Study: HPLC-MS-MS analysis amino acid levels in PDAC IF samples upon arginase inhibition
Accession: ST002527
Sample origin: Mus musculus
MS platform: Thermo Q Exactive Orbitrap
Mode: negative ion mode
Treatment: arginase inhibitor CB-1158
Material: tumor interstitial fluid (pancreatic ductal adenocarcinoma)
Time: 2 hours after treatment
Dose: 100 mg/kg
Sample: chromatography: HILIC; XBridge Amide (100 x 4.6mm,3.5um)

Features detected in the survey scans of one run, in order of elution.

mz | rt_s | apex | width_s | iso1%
175.0014 | 252 | 1.2e5 | 11 | -
234.9760 | 252 | 1.2e5 | 45 | -
226.9966 | 252 | 9.1e4 | 16 | -
126.9001 | 252 | 7.4e4 | 20 | -
157.0506 | 252 | 7.4e4 | 47 | -
202.9877 | 252 | 6.4e4 | 21 | -
236.9712 | 252 | 5.2e4 | 46 | -
228.9933 | 252 | 4.4e4 | 7 | -
184.0102 | 252 | 3.7e4 | 11 | -
166.9840 | 252 | 2.9e4 | 10 | -
168.0305 | 252 | 2.7e4 | 32 | -
154.0511 | 252 | 2.6e4 | 11 | -
203.9973 | 252 | 2.5e4 | 11 | -
114.0561 | 253 | 7.1e5 | 253 | -
119.0171 | 253 | 6.4e5 | 83 | 5
208.9347 | 253 | 2.5e5 | 26 | -
82.9545 | 253 | 2.5e5 | 27 | -
192.9587 | 253 | 2.1e5 | 23 | -
314.9803 | 253 | 1.8e5 | 19 | -
172.9581 | 253 | 1.6e5 | 22 | -
299.0065 | 253 | 1.3e5 | 22 | -
235.9738 | 253 | 1.1e5 | 32 | -
220.9960 | 253 | 1.0e5 | 16 | -
250.9819 | 253 | 9.8e4 | 10 | -
141.0112 | 253 | 8.6e4 | 20 | -
84.9516 | 253 | 8.5e4 | 29 | -
203.0232 | 253 | 7.4e4 | 22 | -
267.0904 | 253 | 6.1e4 | 26 | -
198.0410 | 253 | 5.2e4 | 38 | -
125.9004 | 253 | 5.0e4 | 11 | -
138.9877 | 253 | 4.1e4 | 39 | -
252.9786 | 253 | 3.9e4 | 9 | -
400.0035 | 253 | 3.0e4 | 7 | -
186.9839 | 253 | 2.6e4 | 13 | -
103.0400 | 255 | 2.6e5 | 58 | -
138.0936 | 255 | 7.5e4 | 39 | -
154.0576 | 255 | 4.3e4 | 59 | -
329.0793 | 255 | 4.3e4 | 11 | -
162.9029 | 255 | 4.1e4 | 25 | -
148.0439 | 255 | 3.7e4 | 51 | -
410.2018 | 255 | 3.5e4 | 8 | -
152.0437 | 255 | 2.9e4 | 16 | -
255.2470 | 255 | 2.7e4 | 29 | -
149.0010 | 256 | 1.6e5 | 20 | -
197.0490 | 256 | 1.2e5 | 20 | -
146.9084 | 256 | 9.2e4 | 28 | -
237.9945 | 256 | 7.1e4 | 13 | -
194.9558 | 256 | 6.9e4 | 20 | -
154.9925 | 256 | 6.2e4 | 23 | -
156.9843 | 256 | 6.1e4 | 54 | -
179.0118 | 256 | 5.7e4 | 20 | -
374.9926 | 256 | 5.6e4 | 13 | -
164.9000 | 256 | 3.8e4 | 17 | -
404.0163 | 256 | 3.6e4 | 14 | -
126.0310 | 256 | 3.5e4 | 70 | -
164.8911 | 256 | 3.1e4 | 9 | -
149.0245 | 256 | 3.1e4 | 35 | -
140.9718 | 256 | 2.9e4 | 58 | -
187.0016 | 256 | 2.9e4 | 23 | -
156.9176 | 256 | 2.8e4 | 16 | -
156.9376 | 256 | 2.5e4 | 55 | -
182.0461 | 257 | 4.3e5 | 38 | -
306.9240 | 257 | 2.8e5 | 19 | -
242.0073 | 257 | 1.9e5 | 32 | 19
210.9317 | 257 | 1.0e5 | 26 | -
202.0263 | 257 | 6.2e4 | 17 | -
241.0121 | 257 | 6.0e4 | 25 | -
148.9067 | 257 | 5.3e4 | 22 | -
126.8514 | 257 | 5.2e4 | 11 | -
126.8663 | 257 | 4.5e4 | 22 | -
219.9776 | 257 | 4.4e4 | 58 | -
309.0745 | 257 | 4.4e4 | 23 | -
140.9543 | 257 | 3.8e4 | 11 | -
171.0276 | 257 | 3.8e4 | 41 | -
169.0177 | 257 | 3.7e4 | 35 | -
360.1306 | 257 | 3.7e4 | 20 | -
286.9120 | 257 | 3.5e4 | 20 | -
68.9958 | 257 | 3.5e4 | 20 | -
168.9143 | 257 | 3.2e4 | 11 | -
412.9581 | 257 | 3.1e4 | 16 | -
141.0245 | 257 | 3.1e4 | 60 | -
209.9344 | 257 | 3.0e4 | 22 | -
352.9456 | 257 | 2.8e4 | 17 | -
165.0670 | 257 | 2.5e4 | 52 | -
65.0161 | 257 | 2.1e4 | 7 | -
141.9969 | 257 | 2.0e4 | 10 | -
142.9753 | 259 | 1.1e5 | 59 | -
238.9940 | 259 | 9.8e4 | 52 | -
60.0198 | 259 | 5.8e4 | 9 | -
119.0254 | 259 | 5.1e4 | 125 | -
148.0617 | 259 | 2.8e4 | 63 | -
104.0353 | 259 | 2.4e4 | 12 | -
142.0204 | 260 | 4.8e5 | 70 | -
223.0200 | 260 | 1.3e5 | 30 | -
141.0228 | 260 | 8.6e4 | 84 | -
141.0115 | 260 | 8.0e4 | 42 | -
116.0255 | 260 | 7.6e4 | 68 | -
89.0376 | 260 | 4.3e4 | 49 | -
141.0793 | 260 | 3.8e4 | 39 | -
143.0353 | 260 | 3.0e4 | 19 | -
